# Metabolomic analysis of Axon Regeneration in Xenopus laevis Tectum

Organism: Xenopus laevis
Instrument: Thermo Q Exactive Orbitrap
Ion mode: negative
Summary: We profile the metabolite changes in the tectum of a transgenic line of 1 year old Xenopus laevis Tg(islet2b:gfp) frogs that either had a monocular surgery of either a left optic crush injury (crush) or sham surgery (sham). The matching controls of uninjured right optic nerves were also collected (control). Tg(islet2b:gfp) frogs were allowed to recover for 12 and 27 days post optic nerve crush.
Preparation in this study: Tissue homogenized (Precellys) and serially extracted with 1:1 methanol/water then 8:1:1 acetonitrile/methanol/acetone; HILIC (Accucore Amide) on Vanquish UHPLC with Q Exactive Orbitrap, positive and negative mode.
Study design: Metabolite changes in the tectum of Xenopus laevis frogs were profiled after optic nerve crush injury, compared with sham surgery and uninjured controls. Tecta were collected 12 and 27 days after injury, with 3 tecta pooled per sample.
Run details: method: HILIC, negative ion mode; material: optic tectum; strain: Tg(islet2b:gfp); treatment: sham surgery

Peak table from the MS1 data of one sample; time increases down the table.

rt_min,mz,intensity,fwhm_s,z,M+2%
12.05,134.8651,2.4e4,5,-,-
12.05,257.8195,2.1e4,5,-,-
12.05,255.8223,2.0e4,5,-,-
12.05,136.8622,1.7e4,6,-,-
12.05,170.8702,1.7e4,5,-,-
12.05,207.8364,1.5e4,21,-,-
12.05,219.8552,1.3e4,4,-,-
12.05,221.8523,1.2e4,5,-,-
12.05,127.0003,1.0e4,7,-,-
12.05,204.9438,9.1e3,7,-,-
12.05,248.9607,9.0e3,6,-,-
12.05,180.8991,8.4e3,8,-,-
12.05,259.8165,7.9e3,5,-,-
12.05,135.9701,6.8e3,12,-,-
12.05,136.8610,6.8e3,12,-,-
12.05,186.1032,6.5e3,13,-,-
12.05,214.1348,5.9e3,13,-,-
12.05,140.9119,5.8e3,6,-,-
12.05,155.8734,5.8e3,13,-,-
12.05,148.0066,5.6e3,12,-,-
12.05,159.8444,5.2e3,5,-,-
12.05,119.9460,5.1e3,7,-,-
12.05,208.9343,5.0e3,6,-,-
12.05,170.9435,5.0e3,7,-,-
12.05,129.9748,4.8e3,5,-,-
12.05,185.8652,4.0e3,5,-,-
12.05,173.0845,3.9e3,10,-,-
12.05,223.8493,3.8e3,6,-,-
12.05,170.8327,3.7e3,10,-,-
12.05,142.9090,3.4e3,5,-,-
12.05,316.9482,3.3e3,4,-,-
12.05,284.0812,3.2e3,12,-,-
12.05,138.8592,3.2e3,12,-,-
12.05,179.8413,3.0e3,9,-,-
12.05,154.8978,2.8e3,12,-,-
12.05,166.9237,2.8e3,12,-,-
12.05,210.9315,2.8e3,4,-,-
12.05,162.9816,2.4e3,32,-,-
12.05,256.9196,2.4e3,10,-,-
12.05,177.8442,2.4e3,10,-,-
12.05,172.9407,2.3e3,19,-,-
12.05,204.7913,1.8e3,10,-,-
12.05,253.8271,1.8e3,10,-,-
12.05,123.9011,1.7e3,9,-,-
12.05,171.8704,1.7e3,15,-,-
12.05,152.8830,1.7e3,5,-,-
12.05,121.9430,1.7e3,10,-,-
12.05,121.0285,1.6e3,8,-,-
12.05,156.8948,1.6e3,10,-,-
12.05,169.9282,1.5e3,12,-,-
12.05,305.9637,1.4e3,12,-,-
12.05,210.8236,1.4e3,9,-,-
12.05,157.8623,1.3e3,12,-,-
12.05,141.8672,1.3e3,10,-,-
12.05,114.9888,1.2e3,14,-,-
12.05,108.9008,1.2e3,5,-,-
12.05,114.0164,1.1e3,8,-,-
12.05,115.0026,1.1e3,9,-,-
12.07,180.9725,2.0e4,13,-,-
12.07,119.0340,1.3e4,4,-,-
12.07,188.9713,1.1e4,7,-,-
12.07,381.1606,8.2e3,13,-,-
12.07,107.9927,7.5e3,4,-,-
12.07,242.9436,6.0e3,5,-,-
12.07,194.9883,4.5e3,12,-,-
12.07,150.9408,4.5e3,5,-,-
12.07,262.9764,4.4e3,8,-,-
12.07,186.8831,3.7e3,13,-,-
12.07,330.9641,3.3e3,8,-,-
12.07,144.9909,2.6e3,17,-,-
12.07,196.9466,2.6e3,6,-,-
12.07,179.9023,2.5e3,10,-,-
12.07,248.8873,2.4e3,13,-,-
12.07,68.9944,2.3e3,27,-,-
12.07,116.9275,1.9e3,7,-,-
12.07,384.9362,1.7e3,10,-,-
12.07,156.0560,1.7e3,10,-,-
12.07,87.7221,1.6e3,12,-,-
12.07,172.8297,1.6e3,17,-,-
12.07,208.7863,1.5e3,9,-,-
12.07,196.9120,1.4e3,5,-,-
12.07,332.9223,1.4e3,9,-,-
12.07,246.9305,1.3e3,7,-,-
12.07,307.9611,1.2e3,10,-,-
12.07,168.8748,1.1e3,10,-,-
12.09,130.9557,2.6e3,19,-,-
12.09,789.5112,2.0e3,8,-,-
12.12,189.9311,4.2e3,10,-,-
12.12,238.9317,2.6e3,10,-,-
12.12,183.8478,2.3e3,16,-,-
12.12,277.1309,1.7e3,18,-,-
12.12,87.7267,1.7e3,46,-,-
12.14,178.9767,2.7e3,36,-,-
12.14,87.7231,1.1e3,15,-,-
12.16,134.8648,2.9e4,8,-,-
12.16,190.9280,2.1e4,5,-,-
12.16,286.0813,1.4e4,25,-,-
12.16,172.8673,1.3e4,5,-,-
12.16,184.8860,7.3e3,6,-,-
12.16,191.8547,6.1e3,12,-,-
12.16,194.9150,5.8e3,5,-,-
12.16,196.8110,4.9e3,6,-,-
12.16,146.9378,4.2e3,12,-,-
12.16,182.8962,3.9e3,12,-,-
12.16,222.0803,3.4e3,5,-,-
12.16,157.8717,3.4e3,10,-,-
12.16,136.9089,3.0e3,5,-,-
12.16,135.0749,2.2e3,12,-,-
12.16,192.9284,2.1e3,7,-,-
12.16,182.0220,2.1e3,15,-,-
12.16,182.8995,1.4e3,13,-,-
12.17,87.7268,1.9e3,15,-,-
12.21,87.7245,1.9e3,13,-,-
12.23,94.9894,5.1e3,7,-,-
12.23,96.9864,2.2e3,5,-,-
12.23,87.7245,1.7e3,7,-,-
12.23,125.8989,1.2e3,9,-,-
12.23,993.7131,1.1e3,8,-,-
12.26,87.7297,1.1e3,10,-,-
12.28,180.9725,3.1e4,4,-,-
12.28,134.8651,2.8e4,4,-,-
12.28,128.9586,2.5e4,4,-,-
12.28,166.8325,2.1e4,4,-,-
12.28,161.8417,1.9e4,4,-,-
12.28,127.0003,1.8e4,4,-,-
12.28,163.8388,1.6e4,4,-,-
12.28,248.9606,1.6e4,4,-,-
12.28,93.0067,8.1e3,9,-,-
12.28,136.8610,6.9e3,4,-,-
12.28,316.9482,6.4e3,4,-,-
12.28,262.9764,6.1e3,4,-,-
12.28,198.8080,5.5e3,4,-,-
12.28,238.9316,3.1e3,5,-,-
12.28,118.9297,2.8e3,6,-,-
12.28,263.1153,1.6e3,18,-,-
12.33,294.9825,1.4e3,9,-,-
12.37,128.9586,3.1e4,4,-,-
12.37,107.9927,1.4e4,5,-,-
12.37,93.0067,1.2e4,8,-,-
12.37,92.9268,1.2e4,9,-,-
12.37,94.9894,1.0e4,7,-,-
12.37,135.9700,8.9e3,5,-,-
12.37,94.9239,7.9e3,13,-,-
12.37,105.9593,6.9e3,10,-,-
12.37,228.9941,5.5e3,10,-,-
12.37,88.0028,4.4e3,7,-,-
12.37,132.8658,3.5e3,5,-,-
12.37,179.8413,3.2e3,16,-,-
12.38,158.9903,1.4e4,7,-,-
12.38,381.1606,1.3e4,9,-,-
12.38,200.1190,8.1e3,10,-,-
12.38,188.8970,4.6e3,10,-,-
12.38,789.5330,2.7e3,14,-,-
12.38,87.7265,2.2e3,10,-,-
12.40,166.8325,3.2e4,7,-,-
12.40,207.8364,3.0e4,6,-,-
12.40,205.8394,2.9e4,9,-,-
12.40,193.8152,2.8e4,8,-,-
12.40,163.8388,2.6e4,9,-,-
12.40,136.8622,2.5e4,5,-,-
12.40,170.8702,2.3e4,8,-,-
12.40,174.9555,2.1e4,8,-,-
12.40,204.9438,1.8e4,8,-,-
12.40,119.0339,1.6e4,12,-,-
12.40,259.8165,1.6e4,9,-,-
12.40,198.8080,1.5e4,5,-,-
12.40,180.8991,1.4e4,8,-,-
12.40,188.9712,1.4e4,6,-,-
12.40,172.8673,1.3e4,9,-,-
12.40,136.8610,9.8e3,8,-,-
12.40,196.8110,9.7e3,8,-,-
12.40,209.8335,9.6e3,7,-,-
12.40,223.8494,8.0e3,9,-,-
12.40,194.9883,7.5e3,10,-,-
12.40,140.9119,7.4e3,4,-,-
12.40,155.8733,7.3e3,5,-,-
12.40,262.9765,6.9e3,8,-,-
12.40,129.9748,6.2e3,8,-,-
12.40,159.8444,5.9e3,9,-,-
12.40,194.9149,5.6e3,14,-,-
12.40,189.9311,5.5e3,8,-,-
12.40,119.9460,5.1e3,9,-,-
12.40,383.1576,5.1e3,7,-,-
12.40,167.9311,4.8e3,9,-,-
12.40,270.0655,4.8e3,7,-,-
12.40,150.9408,4.6e3,8,-,-
12.40,316.9482,4.6e3,9,-,-
12.40,284.0812,4.0e3,8,-,-
12.40,206.0126,4.0e3,9,-,-
12.40,192.9285,3.9e3,6,-,-
12.40,126.8800,3.8e3,14,-,-
12.40,182.0220,3.6e3,12,-,-
12.40,236.0960,3.6e3,8,-,-
12.40,241.7580,3.6e3,8,-,-
12.40,441.6818,3.4e3,9,-,-
12.40,439.6848,3.1e3,12,-,-
12.40,154.8977,3.0e3,6,-,-
12.40,157.8717,3.0e3,6,-,-
12.40,177.8442,2.9e3,9,-,-
12.40,421.2273,2.9e3,14,-,-
12.40,250.1118,2.8e3,12,-,-
12.40,232.1091,2.7e3,14,-,-
12.40,231.0709,2.6e3,13,-,-
12.40,91.8758,1.3e3,49,-,-
12.40,126.9040,1.3e3,28,-,-
12.40,148.9504,1.2e3,16,-,-
12.44,168.9119,1.6e3,29,-,-
12.45,219.8552,2.6e4,8,-,-
12.45,221.8523,2.3e4,3,-,-
12.45,127.0003,1.9e4,8,-,-
12.45,248.9607,1.6e4,8,-,-
12.45,186.1032,1.1e4,8,-,-
12.45,214.1347,8.5e3,10,-,-
12.45,203.7987,4.3e3,9,-,-
12.45,298.0967,4.2e3,12,-,-
12.45,287.0847,2.6e3,25,-,-
12.45,246.1249,1.9e3,12,-,-
12.45,156.0559,1.9e3,12,-,-
12.45,87.7256,1.8e3,37,-,-
12.50,789.5683,1.7e3,7,-,-
12.54,87.7276,1.2e3,21,-,-
12.61,789.4911,1.2e3,7,-,-
12.63,84.9499,2.1e4,9,-,-
12.63,188.8970,4.4e3,10,-,-
12.63,230.0072,1.4e3,8,-,-
12.71,107.9927,9.4e3,6,-,-
12.71,94.9894,7.8e3,7,-,-
12.71,96.9864,2.5e3,8,-,-
12.71,179.8408,1.6e3,13,-,-
12.75,134.8649,3.4e4,6,-,-
12.75,158.8459,3.3e4,4,-,-
12.75,439.6847,3.2e4,9,-,-
12.75,82.9707,3.2e4,10,-,-
12.75,128.9586,2.5e4,4,-,-
12.75,187.8605,2.3e4,4,-,-
12.75,180.9725,2.2e4,5,-,-
12.75,443.6788,2.2e4,6,-,-
12.75,381.1605,2.1e4,5,1,31
12.75,136.8622,2.0e4,5,-,-
12.75,161.8416,1.8e4,5,-,-
12.75,209.8335,1.8e4,5,-,-
12.75,127.0003,1.7e4,7,-,-
12.75,223.8493,1.7e4,5,-,-
12.75,92.9268,1.7e4,4,-,-
12.75,166.8325,1.6e4,4,-,-
12.75,102.9557,1.5e4,4,-,-
12.75,119.0340,1.5e4,6,-,-
12.75,189.8576,1.3e4,6,-,-
12.75,248.9606,1.1e4,6,-,-
12.75,159.8444,1.1e4,6,-,-
12.75,200.1189,1.1e4,6,-,-
12.75,174.9555,1.1e4,7,-,-
12.75,214.1347,1.0e4,5,-,-
12.75,186.1030,9.3e3,4,-,-
12.75,170.8702,9.2e3,6,-,-
12.75,256.8221,9.2e3,6,-,-
12.75,94.9239,8.8e3,6,-,-
12.75,445.6758,8.6e3,8,-,-
12.75,203.7988,8.5e3,7,-,-
12.75,136.8610,8.3e3,5,-,-
12.75,253.8270,7.8e3,8,-,-
12.75,164.9266,7.4e3,6,-,-
12.75,258.8192,7.4e3,9,-,-
12.75,194.9883,7.4e3,7,-,-
12.75,467.7160,7.2e3,8,-,-
12.75,104.9527,6.7e3,7,-,-
12.75,190.9280,6.6e3,7,-,-
12.75,180.8991,6.2e3,6,-,-
12.75,129.9748,6.1e3,9,-,-
12.75,142.9089,6.1e3,7,-,-
12.75,177.8442,6.0e3,9,-,-
12.75,155.8734,5.5e3,8,-,-
12.75,119.9459,5.4e3,12,-,-
12.75,173.0844,5.4e3,6,-,-
12.75,471.7101,5.4e3,8,-,-
12.75,172.8672,5.3e3,7,-,-
12.75,188.9713,5.0e3,8,-,-
12.75,316.9482,4.8e3,6,-,-
12.75,261.8136,4.8e3,8,-,-
12.75,137.0083,4.7e3,6,-,-
12.75,204.9437,4.6e3,6,-,-
12.75,170.9436,4.5e3,7,-,-
12.75,189.9311,4.1e3,6,-,-
12.75,118.9297,4.0e3,6,-,-
12.75,196.9466,3.9e3,5,-,-
12.75,169.8733,3.9e3,8,-,-
12.75,222.0802,3.8e3,6,-,-
12.75,206.9442,3.8e3,8,-,-
12.75,265.8512,3.7e3,6,-,-
12.75,150.9407,3.6e3,5,-,-
12.75,421.2273,3.5e3,5,-,-
12.75,116.9275,3.4e3,5,-,-
12.75,166.8343,3.3e3,15,-,-
12.75,270.0655,3.2e3,7,-,-
12.75,217.8599,3.1e3,7,-,-
12.75,178.9424,3.0e3,6,-,-
12.75,121.9430,2.9e3,10,-,-
12.75,465.7190,2.9e3,8,-,-
12.75,325.1847,2.8e3,8,-,-
12.75,138.8592,2.8e3,12,-,-
12.75,184.8860,2.8e3,7,-,-
12.75,156.0559,2.8e3,8,-,-
12.75,179.9022,2.8e3,6,-,-
12.75,130.9557,2.7e3,6,-,-
12.75,298.0967,2.7e3,6,-,-
12.75,191.8546,2.6e3,6,-,-
12.75,232.1091,2.6e3,12,-,-
12.75,241.7579,2.2e3,8,-,-
12.75,105.9593,2.1e3,6,-,-
12.75,203.8440,2.0e3,13,-,-
12.75,171.8704,1.9e3,9,-,-
12.75,192.9284,1.9e3,8,-,-
12.75,203.9469,1.8e3,8,-,-
12.75,311.1693,1.8e3,6,-,-
12.75,209.0614,1.8e3,5,-,-
12.75,242.9435,1.8e3,8,-,-
12.75,260.1407,1.6e3,8,-,-
12.75,159.8593,1.6e3,8,-,-
12.75,87.7246,1.4e3,28,-,-
12.78,186.1032,8.9e3,3,-,-
12.78,469.7130,6.3e3,8,-,-
12.78,262.9764,4.6e3,8,-,-
12.78,264.9347,4.0e3,8,-,-
12.78,250.1119,3.6e3,8,-,-
12.78,236.0960,3.4e3,10,-,-
12.78,789.5033,2.7e3,9,-,-
12.78,146.9651,2.7e3,6,-,-
12.78,231.0709,2.6e3,8,-,-
12.78,110.8979,1.7e3,20,-,-
12.80,134.8936,2.1e3,21,-,-
12.80,87.7246,1.8e3,9,-,-
12.82,164.8387,8.5e3,9,-,-
12.82,87.7279,1.7e3,6,-,-
12.85,134.8639,2.6e4,4,-,-
12.85,187.8605,7.7e3,6,-,-
12.85,166.8325,5.9e3,5,-,-
12.85,164.8992,1.4e3,10,-,-
12.92,256.9196,2.6e3,18,-,-
12.96,82.9707,3.2e4,5,-,-
12.96,164.8354,2.7e4,3,-,-
12.96,102.9557,1.4e4,5,-,-
12.96,92.9268,1.2e4,8,-,-
12.96,94.9239,7.3e3,8,-,-
12.96,164.8383,4.9e3,7,-,-
12.96,174.9555,3.7e3,17,-,-
12.96,196.9466,3.3e3,9,-,-
12.96,209.0614,2.0e3,7,-,-
12.99,221.8523,3.2e4,6,-,-
12.99,193.8152,2.9e4,6,-,-
12.99,205.8394,2.5e4,6,-,-
12.99,207.8365,2.5e4,6,-,-
12.99,180.9725,2.4e4,4,-,-
12.99,258.0468,2.3e4,7,-,-
12.99,259.8165,2.2e4,8,-,-
12.99,439.6848,1.8e4,6,-,-
12.99,441.6818,1.7e4,9,-,-
12.99,381.1606,1.6e4,5,-,-
12.99,127.0003,1.6e4,5,-,-
12.99,136.8622,1.5e4,5,-,-
12.99,119.0340,1.2e4,6,-,-
12.99,248.9607,1.1e4,5,-,-
12.99,223.8493,1.0e4,4,-,-
12.99,209.8336,9.4e3,9,-,-
12.99,140.9119,9.0e3,5,-,-
12.99,159.8444,8.6e3,6,-,-
12.99,161.8415,8.5e3,6,-,-
12.99,119.9460,7.2e3,5,-,-
12.99,437.6878,7.2e3,6,-,-
12.99,158.8460,7.2e3,6,-,-
12.99,182.0220,6.5e3,7,-,-
12.99,194.9883,6.1e3,6,-,-
12.99,262.9766,5.8e3,7,-,-
12.99,94.9894,5.8e3,8,-,-
12.99,166.9148,5.4e3,8,-,-
12.99,203.7988,4.8e3,8,-,-
12.99,129.9749,4.6e3,4,-,-
12.99,421.2274,4.6e3,7,-,-
12.99,253.8270,4.2e3,6,-,-
12.99,118.9298,4.1e3,8,-,-
12.99,104.9528,4.0e3,7,-,-
12.99,123.9010,3.9e3,7,-,-
12.99,236.0960,3.9e3,9,-,-
12.99,177.8443,3.8e3,5,-,-
12.99,163.8386,3.7e3,7,-,-
12.99,179.8412,3.6e3,13,-,-
12.99,155.8734,3.3e3,5,-,-
12.99,471.7101,3.2e3,6,-,-
12.99,330.9639,2.9e3,7,-,-
12.99,137.0083,2.9e3,8,-,-
12.99,238.9317,2.8e3,30,-,-
12.99,150.9408,2.5e3,8,-,-
12.99,152.8829,2.4e3,12,-,-
12.99,211.9732,2.2e3,22,-,-
12.99,411.6535,1.9e3,6,-,-
12.99,120.9268,1.7e3,8,-,-
12.99,278.0733,1.7e3,8,-,-
12.99,72.9419,1.6e3,9,-,-
12.99,254.9974,1.2e3,7,-,-
13.01,87.7246,1.4e3,15,-,-
13.05,164.8354,1.6e4,4,-,-
